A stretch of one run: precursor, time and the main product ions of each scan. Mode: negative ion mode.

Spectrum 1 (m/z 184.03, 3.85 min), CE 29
m/e          intensity
88.70        0.687
90.78        0.166
119.72       0.272
120.93       0.329
132.89       0.150
138.87       0.359
140.02       0.216
145.05       0.152
145.86       0.464
146.86       0.311
153.99       0.230
164.00       0.150
164.95       0.818
165.96       1.000

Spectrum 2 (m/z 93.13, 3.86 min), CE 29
m/e          intensity
61.98        0.001
72.93        0.003
92.83        1.000

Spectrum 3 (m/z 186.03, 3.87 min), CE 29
m/e          intensity
90.82        0.222
92.05        0.272
92.89        0.188
116.79       0.144
122.97       0.242
123.89       0.469
124.96       0.218
140.99       0.196
145.88       0.168
146.83       0.537
147.87       0.505
165.85       0.361
166.80       1.000
167.88       0.596

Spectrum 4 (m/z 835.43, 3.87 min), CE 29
m/e          intensity
712.30       0.049
727.38       0.053
771.46       0.319
772.49       0.140
803.38       1.000
804.45       0.410

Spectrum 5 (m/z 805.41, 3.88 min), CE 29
m/e          intensity
650.35       0.043
682.32       0.074
729.40       0.144
730.32       0.054
773.47       1.000
774.44       0.409

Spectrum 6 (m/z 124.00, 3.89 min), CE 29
m/e          intensity
61.79        1.000
79.62        0.683
91.89        0.032
103.87       0.050
104.76       0.154
123.81       0.288

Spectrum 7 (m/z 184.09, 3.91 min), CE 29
m/e          intensity
88.88        0.477
90.77        0.170
115.78       0.198
120.85       0.246
123.88       0.208
132.86       0.196
138.94       0.384
140.97       0.323
145.89       0.250
146.82       0.268
155.03       0.197
164.77       0.555
165.87       1.000
166.85       0.200

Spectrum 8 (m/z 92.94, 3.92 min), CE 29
m/e          intensity
60.72        0.011
92.81        1.000

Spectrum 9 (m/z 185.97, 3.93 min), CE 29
m/e          intensity
90.83        0.229
91.87        0.358
92.84        0.236
115.86       0.186
121.93       0.228
123.96       0.422
124.91       0.199
140.97       0.151
146.02       0.180
146.91       0.423
147.92       0.519
165.87       0.467
166.84       1.000
168.03       0.695

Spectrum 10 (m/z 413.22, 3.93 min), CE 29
m/e          intensity
240.94       1.000
241.98       0.066

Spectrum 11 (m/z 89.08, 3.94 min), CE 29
m/e          intensity
87.99        0.177
88.83        1.000

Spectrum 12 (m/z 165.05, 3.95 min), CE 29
m/e          intensity
73.75        0.116
74.82        0.126
92.90        0.174
100.92       0.199
101.78       0.157
120.83       0.179
132.82       0.252
133.88       0.093
136.01       0.177
136.74       0.544
147.05       0.179
148.85       1.000
150.01       0.203
165.01       0.319

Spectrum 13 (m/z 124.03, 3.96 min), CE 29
m/e          intensity
59.80        0.084
61.56        1.000
79.01        0.229
79.75        0.647
90.87        0.115
91.96        0.081
92.85        0.066
103.75       0.089
104.83       0.304
123.84       0.598

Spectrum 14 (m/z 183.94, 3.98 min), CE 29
m/e          intensity
88.74        0.693
90.93        0.253
92.88        0.158
110.85       0.140
119.78       0.193
120.90       0.421
133.03       0.239
138.99       0.427
140.03       0.151
144.79       0.189
146.04       0.282
146.89       0.312
164.99       0.761
165.96       1.000

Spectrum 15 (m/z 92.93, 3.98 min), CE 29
m/e          intensity
71.88        0.001
72.91        0.009
92.80        1.000

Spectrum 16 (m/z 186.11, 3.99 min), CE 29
m/e          intensity
90.89        0.165
91.97        0.221
92.83        0.210
115.81       0.194
116.90       0.125
122.83       0.149
123.91       0.528
124.99       0.260
146.03       0.148
146.93       0.441
147.87       0.408
165.99       0.473
166.87       1.000
167.95       0.609

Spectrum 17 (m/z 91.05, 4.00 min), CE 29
m/e          intensity
89.99        0.174
90.80        1.000

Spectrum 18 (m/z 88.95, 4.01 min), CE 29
m/e          intensity
87.96        0.237
88.86        1.000

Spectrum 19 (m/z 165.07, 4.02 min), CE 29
m/e          intensity
73.79        0.261
74.82        0.217
86.85        0.162
92.78        0.279
100.89       0.209
101.86       0.205
102.89       0.177
120.86       0.408
132.96       0.474
135.92       0.358
136.92       0.954
146.84       0.455
148.76       1.000
164.96       0.553

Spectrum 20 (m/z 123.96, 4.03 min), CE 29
m/e          intensity
59.78        0.091
61.71        1.000
79.53        0.969
90.81        0.084
91.93        0.079
92.85        0.049
103.88       0.073
104.89       0.193
123.81       0.631

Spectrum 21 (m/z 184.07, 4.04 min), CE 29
m/e          intensity
88.89        0.505
90.80        0.191
91.92        0.125
115.79       0.138
120.80       0.214
132.85       0.121
138.96       0.251
139.99       0.195
141.03       0.146
145.01       0.197
145.95       0.393
146.91       0.290
164.87       0.511
165.95       1.000

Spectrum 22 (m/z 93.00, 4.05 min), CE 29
m/e          intensity
91.95        0.068
92.82        1.000

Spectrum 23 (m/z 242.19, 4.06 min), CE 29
m/e          intensity
181.12       0.669
182.17       0.078
224.08       0.044
225.08       1.000
226.04       0.143

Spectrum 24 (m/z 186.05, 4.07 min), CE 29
m/e          intensity
90.79        0.222
91.73        0.234
92.80        0.231
115.81       0.290
116.90       0.159
121.61       0.233
123.83       0.510
124.83       0.258
146.85       0.375
147.99       0.460
148.90       0.181
165.92       0.330
166.94       1.000
167.88       0.564

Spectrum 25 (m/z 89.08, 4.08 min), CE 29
m/e          intensity
59.94        0.001
74.92        0.002
88.84        1.000

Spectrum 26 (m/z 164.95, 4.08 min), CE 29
m/e          intensity
73.83        0.294
74.83        0.174
86.80        0.144
92.88        0.252
100.86       0.339
101.84       0.250
120.85       0.410
131.93       0.181
132.92       0.589
136.03       0.361
136.75       1.000
146.93       0.490
148.90       0.744
165.04       0.421

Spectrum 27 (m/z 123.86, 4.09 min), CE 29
m/e          intensity
59.87        0.098
61.66        1.000
79.63        0.894
90.84        0.133
91.65        0.048
92.84        0.052
103.90       0.068
104.84       0.213
105.71       0.077
123.83       0.760

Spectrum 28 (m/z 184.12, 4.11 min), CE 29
m/e          intensity
88.72        0.512
89.70        0.108
90.85        0.127
114.62       0.133
115.82       0.115
120.95       0.193
124.00       0.133
138.92       0.240
140.05       0.201
141.04       0.318
145.88       0.268
146.86       0.216
164.85       0.658
165.80       1.000

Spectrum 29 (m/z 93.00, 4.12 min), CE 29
m/e          intensity
59.96        0.001
61.90        0.001
63.90        0.001
73.00        0.005
92.80        1.000

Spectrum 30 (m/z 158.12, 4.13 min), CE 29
m/e          intensity
158.03       1.000

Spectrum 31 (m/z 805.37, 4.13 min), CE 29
m/e          intensity
682.29       0.037
773.31       1.000
774.38       0.208

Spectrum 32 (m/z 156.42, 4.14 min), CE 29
m/e          intensity
155.12       0.083
156.08       1.000

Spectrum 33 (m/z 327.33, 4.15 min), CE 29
m/e          intensity
171.12       0.209
193.14       0.039
209.15       0.171
211.05       0.462
212.17       0.053
221.04       0.166
229.13       1.000
230.12       0.090
239.17       0.136
247.24       0.062
273.06       0.053
291.17       0.522
292.16       0.099
309.06       0.199

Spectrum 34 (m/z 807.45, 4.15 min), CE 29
m/e          intensity
683.43       0.032
773.47       0.654
774.44       1.000
775.40       0.262

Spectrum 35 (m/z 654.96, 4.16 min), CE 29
m/e          intensity
327.24       1.000

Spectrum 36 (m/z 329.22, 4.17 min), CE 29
m/e          intensity
171.03       0.254
171.93       0.227
210.00       0.177
211.00       0.263
212.04       0.510
221.16       0.091
222.08       0.179
229.10       0.569
229.99       1.000
231.09       0.133
240.22       0.174
248.20       0.098
292.21       0.922
310.21       0.360

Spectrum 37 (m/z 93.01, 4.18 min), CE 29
m/e          intensity
72.91        0.004
73.92        0.006
92.76        1.000

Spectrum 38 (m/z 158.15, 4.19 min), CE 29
m/e          intensity
157.09       0.156
158.05       1.000

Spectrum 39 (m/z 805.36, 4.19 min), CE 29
m/e          intensity
650.37       0.044
682.49       0.066
727.46       0.039
728.41       0.031
729.44       0.155
730.56       0.067
771.47       0.295
772.59       0.301
773.42       1.000
774.37       0.403

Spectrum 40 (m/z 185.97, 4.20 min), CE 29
m/e          intensity
90.77        0.178
91.71        0.273
92.86        0.281
115.92       0.201
121.85       0.201
122.86       0.163
123.83       0.493
124.94       0.295
140.96       0.194
146.95       0.525
147.88       0.648
165.97       0.491
166.91       1.000
168.04       0.479

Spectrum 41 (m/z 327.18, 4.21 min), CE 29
m/e          intensity
170.97       1.000
172.11       0.089
199.91       0.040
201.05       0.155
210.95       0.144
221.27       0.042
229.07       0.220
239.06       0.102
247.09       0.037
273.32       0.036
291.27       0.288
292.34       0.058
309.15       0.254
310.24       0.063

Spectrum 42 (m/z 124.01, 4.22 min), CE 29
m/e          intensity
59.79        0.042
61.72        1.000
79.06        0.128
79.81        0.654
90.63        0.058
91.73        0.082
103.93       0.093
104.79       0.292
105.90       0.090
123.72       0.656

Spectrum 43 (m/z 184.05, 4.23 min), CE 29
m/e          intensity
88.94        0.542
90.90        0.118
91.89        0.144
120.86       0.140
132.83       0.120
138.92       0.323
139.86       0.243
140.83       0.204
145.03       0.158
145.95       0.388
146.99       0.289
154.95       0.146
165.02       0.581
165.98       1.000

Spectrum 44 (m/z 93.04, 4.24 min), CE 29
m/e          intensity
60.91        0.007
73.90        0.006
92.77        1.000

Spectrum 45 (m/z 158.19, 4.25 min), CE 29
m/e          intensity
157.06       0.154
158.05       1.000

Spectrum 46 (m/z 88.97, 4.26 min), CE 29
m/e          intensity
70.90        0.002
74.93        0.002
88.75        1.000

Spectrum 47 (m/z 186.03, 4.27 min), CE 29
m/e          intensity
90.80        0.204
91.86        0.371
92.73        0.225
115.89       0.194
122.66       0.198
123.81       0.480
124.94       0.245
140.94       0.217
145.91       0.197
146.89       0.500
147.94       0.465
165.97       0.506
166.95       1.000
168.06       0.448

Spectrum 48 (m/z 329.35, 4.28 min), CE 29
m/e          intensity
144.98       0.043
183.04       0.390
184.18       0.032
195.10       0.087
212.99       0.037
293.33       0.115
311.23       1.000
312.33       0.203

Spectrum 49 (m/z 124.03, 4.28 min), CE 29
m/e          intensity
59.74        0.067
61.81        1.000
79.13        0.139
79.73        0.706
90.67        0.079
91.77        0.050
96.94        0.031
104.00       0.061
104.87       0.182
105.77       0.034
123.76       0.673

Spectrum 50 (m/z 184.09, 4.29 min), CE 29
m/e          intensity
88.79        0.464
91.79        0.138
115.87       0.148
120.73       0.154
123.77       0.157
133.00       0.144
133.86       0.130
138.92       0.431
140.98       0.213
145.92       0.292
146.92       0.244
154.11       0.126
164.88       0.665
165.90       1.000

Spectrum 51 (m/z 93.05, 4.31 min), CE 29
m/e          intensity
62.01        0.001
92.82        1.000

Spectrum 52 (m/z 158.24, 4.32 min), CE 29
m/e          intensity
157.03       0.187
158.06       1.000

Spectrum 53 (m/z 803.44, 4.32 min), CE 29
m/e          intensity
727.37       0.087
728.55       0.042
771.40       1.000
772.37       0.425

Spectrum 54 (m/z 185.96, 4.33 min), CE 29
m/e          intensity
90.77        0.142
91.78        0.217
92.80        0.144
115.86       0.213
117.02       0.155
122.97       0.141
123.86       0.468
124.94       0.201
140.87       0.208
146.89       0.355
147.87       0.396
166.01       0.445
166.97       1.000
167.92       0.436

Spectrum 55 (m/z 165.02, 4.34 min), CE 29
m/e          intensity
73.76        0.332
74.87        0.249
86.71        0.165
92.76        0.349
100.84       0.305
101.88       0.165
120.95       0.317
133.04       0.455
133.93       0.197
135.99       0.381
136.89       1.000
146.90       0.433
148.83       0.764
165.00       0.330

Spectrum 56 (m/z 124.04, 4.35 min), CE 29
m/e          intensity
59.75        0.089
61.59        1.000
79.09        0.116
79.81        0.549
91.72        0.109
103.89       0.066
104.91       0.278
105.84       0.045
123.85       0.782

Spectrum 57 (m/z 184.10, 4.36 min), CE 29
m/e          intensity
68.74        0.133
88.82        0.582
91.87        0.187
115.82       0.159
120.74       0.183
131.93       0.159
138.92       0.270
139.87       0.294
140.80       0.181
145.86       0.350
147.03       0.346
164.81       0.735
165.99       1.000
170.87       0.170

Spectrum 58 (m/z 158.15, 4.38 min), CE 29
m/e          intensity
112.93       0.005
158.06       1.000

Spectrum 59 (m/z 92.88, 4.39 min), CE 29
m/e          intensity
59.95        0.001
61.89        0.001
72.89        0.004
92.74        1.000

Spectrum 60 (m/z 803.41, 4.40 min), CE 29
m/e          intensity
771.47       1.000
772.37       0.192

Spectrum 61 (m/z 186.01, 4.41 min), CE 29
m/e          intensity
90.78        0.174
91.77        0.237
92.80        0.260
115.90       0.199
123.79       0.450
124.85       0.231
145.79       0.190
146.88       0.576
147.96       0.436
149.01       0.146
154.97       0.134
165.85       0.302
166.93       1.000
167.86       0.466

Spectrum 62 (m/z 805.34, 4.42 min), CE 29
m/e          intensity
771.52       1.000
772.39       0.490
773.41       0.141

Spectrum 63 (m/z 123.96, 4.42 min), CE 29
m/e          intensity
59.59        0.148
61.69        1.000
78.89        0.114
79.61        0.641
90.87        0.079
91.98        0.044
92.81        0.033
96.84        0.031
103.85       0.058
104.84       0.224
106.05       0.040
123.86       0.772

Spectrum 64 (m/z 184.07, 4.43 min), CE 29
m/e          intensity
88.83        0.500
90.85        0.159
91.85        0.179
115.84       0.160
120.74       0.355
132.99       0.186
138.83       0.240
139.91       0.234
141.05       0.225
145.99       0.297
147.02       0.230
154.85       0.205
164.92       0.622
166.00       1.000

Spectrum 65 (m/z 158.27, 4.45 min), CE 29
m/e          intensity
112.87       0.005
114.88       0.010
158.03       1.000

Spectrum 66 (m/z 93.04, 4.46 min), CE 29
m/e          intensity
59.89        0.001
60.90        0.006
78.90        0.001
92.78        1.000

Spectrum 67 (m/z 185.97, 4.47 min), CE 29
m/e          intensity
90.87        0.208
91.71        0.151
92.79        0.188
115.83       0.114
116.86       0.119
121.97       0.138
123.93       0.324
124.98       0.166
145.88       0.175
146.92       0.349
147.90       0.295
165.88       0.307
166.89       1.000
167.93       0.367

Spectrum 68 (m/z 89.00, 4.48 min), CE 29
m/e          intensity
75.94        0.001
88.75        1.000

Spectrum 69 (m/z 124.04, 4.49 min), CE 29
m/e          intensity
59.58        0.072
61.78        0.849
78.45        0.037
79.65        0.697
90.75        0.119
91.82        0.049
92.92        0.078
95.86        0.042
96.78        0.037
103.77       0.151
104.75       0.236
107.94       0.027
123.82       1.000

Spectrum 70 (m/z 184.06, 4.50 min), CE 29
m/e          intensity
88.86        0.655
89.88        0.177
90.87        0.248
91.80        0.150
92.85        0.158
120.96       0.143
123.77       0.222
132.11       0.157
132.86       0.181
138.73       0.142
145.95       0.323
146.85       0.438
164.95       0.780
165.89       1.000

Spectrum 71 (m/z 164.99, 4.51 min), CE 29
m/e          intensity
73.80        0.296
74.84        0.229
86.80        0.198
92.77        0.392
99.99        0.165
100.81       0.310
101.95       0.266
120.93       0.357
132.90       0.667
135.97       0.306
136.84       1.000
146.93       0.399
148.82       0.725
164.83       0.278

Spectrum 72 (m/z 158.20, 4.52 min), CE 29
m/e          intensity
113.06       0.007
114.99       0.008
158.07       1.000

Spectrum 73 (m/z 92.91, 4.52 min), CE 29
m/e          intensity
58.89        0.001
61.89        0.001
73.88        0.004
92.79        1.000

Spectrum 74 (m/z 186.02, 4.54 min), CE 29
m/e          intensity
90.87        0.298
91.73        0.289
92.87        0.166
121.69       0.168
122.83       0.202
123.90       0.495
124.92       0.280
140.96       0.186
146.96       0.488
147.87       0.449
149.01       0.125
165.81       0.544
166.95       1.000
167.98       0.544

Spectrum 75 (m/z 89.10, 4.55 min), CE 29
m/e          intensity
87.94        0.129
88.79        1.000

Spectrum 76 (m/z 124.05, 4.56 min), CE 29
m/e          intensity
61.71        0.923
76.81        0.030
79.61        0.944
90.83        0.145
91.77        0.082
96.81        0.032
103.94       0.059
104.76       0.154
105.68       0.059
123.84       1.000

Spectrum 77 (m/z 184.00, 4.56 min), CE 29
m/e          intensity
88.90        0.532
90.76        0.179
91.83        0.160
115.76       0.147
120.89       0.214
123.82       0.139
132.82       0.168
139.03       0.181
139.98       0.147
145.08       0.184
145.76       0.219
146.83       0.255
164.82       0.589
165.94       1.000

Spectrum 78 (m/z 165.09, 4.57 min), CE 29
m/e          intensity
73.82        0.230
74.82        0.182
86.87        0.159
92.89        0.350
100.73       0.277
120.83       0.338
132.91       0.348
133.83       0.205
135.93       0.254
136.77       1.000
146.95       0.389
148.37       0.246
148.98       0.456
165.00       0.390

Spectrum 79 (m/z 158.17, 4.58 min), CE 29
m/e          intensity
112.87       0.014
138.93       0.009
158.01       1.000

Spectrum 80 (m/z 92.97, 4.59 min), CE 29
m/e          intensity
73.89        0.005
92.76        1.000

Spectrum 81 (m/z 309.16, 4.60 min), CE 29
m/e          intensity
170.93       0.073
291.21       1.000

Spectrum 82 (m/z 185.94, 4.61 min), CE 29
m/e          intensity
90.75        0.170
91.68        0.191
92.81        0.193
115.95       0.154
121.89       0.133
122.89       0.142
123.86       0.278
124.87       0.144
145.96       0.131
146.90       0.473
147.97       0.307
165.93       0.402
166.89       1.000
168.05       0.457

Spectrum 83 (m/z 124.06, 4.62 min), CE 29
m/e          intensity
59.64        0.063
61.73        1.000
79.46        0.930
91.01        0.083
91.91        0.066
92.92        0.081
103.89       0.057
104.95       0.244
105.96       0.042
123.90       0.729

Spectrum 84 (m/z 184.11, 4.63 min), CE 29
m/e          intensity
88.85        0.420
90.79        0.140
91.80        0.154
122.73       0.153
123.92       0.193
133.07       0.156
138.85       0.261
139.86       0.213
140.92       0.189
145.98       0.201
146.96       0.316
153.93       0.152
164.98       0.394
165.95       1.000

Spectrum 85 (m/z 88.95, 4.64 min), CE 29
m/e          intensity
87.93        0.221
88.89        1.000

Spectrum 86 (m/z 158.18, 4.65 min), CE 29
m/e          intensity
112.88       0.006
114.70       0.025
158.12       1.000

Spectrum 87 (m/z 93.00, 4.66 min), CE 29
m/e          intensity
73.90        0.006
92.86        1.000

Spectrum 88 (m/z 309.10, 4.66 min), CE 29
m/e          intensity
211.07       0.133
291.15       1.000

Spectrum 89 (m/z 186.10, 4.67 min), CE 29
m/e          intensity
90.79        0.214
91.80        0.242
92.86        0.246
115.83       0.235
116.82       0.130
123.06       0.189
123.81       0.448
124.87       0.271
140.97       0.116
146.84       0.403
147.86       0.464
165.81       0.356
166.91       1.000
167.80       0.586

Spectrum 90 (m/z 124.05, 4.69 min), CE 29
m/e          intensity
59.77        0.115
61.67        1.000
79.03        0.145
79.80        0.642
90.86        0.121
91.76        0.055
92.93        0.030
103.91       0.077
104.83       0.224
106.05       0.037
123.89       0.696

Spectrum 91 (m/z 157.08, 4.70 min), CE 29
m/e          intensity
112.92       0.009
156.93       1.000

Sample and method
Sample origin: Nicotiana tabacum
Sample: method: LC-MS negative ion mode, Thermo LTQ; material: leaf; strain: White Burley
Title: M-CMV infected Nicotiana tabacum
